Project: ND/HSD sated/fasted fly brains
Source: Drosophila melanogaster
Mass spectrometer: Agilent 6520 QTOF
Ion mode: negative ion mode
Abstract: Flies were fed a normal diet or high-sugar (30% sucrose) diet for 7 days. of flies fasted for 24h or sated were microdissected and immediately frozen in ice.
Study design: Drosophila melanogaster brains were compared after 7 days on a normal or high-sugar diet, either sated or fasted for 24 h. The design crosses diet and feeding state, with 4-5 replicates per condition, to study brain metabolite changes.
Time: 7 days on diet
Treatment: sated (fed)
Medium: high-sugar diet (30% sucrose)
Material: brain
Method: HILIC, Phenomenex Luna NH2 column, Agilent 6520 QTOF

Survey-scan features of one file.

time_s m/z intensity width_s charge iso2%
106 354.264 1.1e4 6 1 -
106 814.557 1.1e4 11 1 -
106 341.247 5.3e3 6 1 -
107 790.555 1.6e4 11 1 -
107 788.543 4.6e3 31 1 -
108 1040.037 2.5e4 4 1 -
108 793.555 4.6e3 26 - -
108 794.554 3.8e3 33 1 -
112 695.312 5.3e4 12 1 -
112 736.491 3.6e3 5 1 -
113 742.538 4.0e4 8 1 23
113 740.524 3.2e4 7 1 -
113 728.558 3.2e4 10 1 -
113 726.544 3.2e4 8 1 -
113 714.507 2.2e4 7 1 -
113 716.523 1.7e4 8 1 15
113 738.507 1.6e4 7 1 -
113 687.543 9.5e3 12 - -
113 712.492 9.4e3 7 1 -
113 659.510 6.6e3 9 1 29
113 688.537 5.1e3 13 - -
115 624.560 6.4e3 27 - -
120 580.339 5.0e3 26 - -
122 564.344 9.8e3 26 1 -
124 59.015 2.1e4 32 - -
125 253.092 5.1e3 37 - -
126 571.495 5.9e3 28 - -
126 573.488 5.3e3 28 - -
126 574.487 5.1e3 29 - -
126 535.519 4.4e3 21 - -
127 205.159 3.3e4 32 - -
127 564.538 1.6e4 21 1 21
127 845.596 8.4e3 29 - -
127 599.526 8.3e3 28 - -
127 536.508 7.0e3 23 1 -
127 563.550 5.6e3 22 - -
127 372.277 4.2e3 39 - -
128 336.327 2.8e4 23 1 5
128 296.259 1.9e4 30 1 14
128 294.243 1.3e4 32 1 -
128 627.555 5.2e3 28 - -
128 223.028 4.5e3 33 - -
128 312.253 4.5e3 37 1 -
128 340.285 4.3e3 40 - -
128 310.239 3.9e3 34 - -
129 282.277 3.2e4 24 - -
129 600.514 2.0e4 29 1 53
129 819.581 1.2e4 29 - -
129 423.326 8.0e3 31 - -
129 276.233 4.5e3 31 - -
130 292.228 1.1e4 27 1 -
130 628.552 4.1e3 27 - -
130 308.294 3.6e3 24 - -
131 280.265 5.7e5 25 1 -
131 300.270 1.6e4 26 - -
131 254.248 8.7e3 28 - -
132 278.249 7.8e4 25 1 -
132 572.484 8.8e3 29 - -
132 283.279 6.7e3 27 1 -
132 206.163 5.4e3 33 1 -
133 603.519 3.9e3 29 - -
134 301.273 3.8e3 22 - -
134 377.220 3.7e3 27 - -
135 150.933 5.7e3 32 - -
135 152.930 4.1e3 32 - -
150 311.202 4.7e3 6 - -
150 1033.988 4.4e3 23 - -
152 482.327 4.0e3 7 1 -
153 211.133 7.5e3 11 - -
154 966.997 5.5e4 15 1 3
154 955.971 3.6e4 15 1 31
154 996.011 1.5e4 20 1 -
154 1000.924 3.5e3 22 - -
155 235.181 3.7e3 12 - -
157 966.000 5.2e4 15 - -
157 805.985 4.3e4 15 1 3
157 1040.038 3.2e4 4 1 6
157 233.154 3.0e4 5 1 -
157 982.991 2.0e4 15 1 3
157 816.572 1.9e4 7 1 104
157 999.920 1.7e4 19 - -
157 1001.919 1.7e4 19 - -
157 842.584 1.4e4 6 1 -
157 844.594 1.1e4 5 1 -
157 820.575 8.2e3 9 1 -
157 840.572 7.3e3 7 1 -
157 814.557 7.0e3 7 1 -
157 705.991 6.5e3 15 - -
157 1015.984 6.1e3 16 - -
158 151.039 5.2e4 11 1 2
158 264.160 3.9e4 9 1 2
158 790.554 9.9e3 5 1 59
160 580.351 7.9e3 5 1 50
160 578.343 5.6e3 6 1 -
161 176.071 8.8e3 15 - -
161 554.335 7.3e3 6 1 -
161 552.330 5.1e3 6 1 -
161 556.324 4.2e3 6 1 11
163 564.343 1.3e4 6 1 8
163 349.068 6.8e3 5 - -
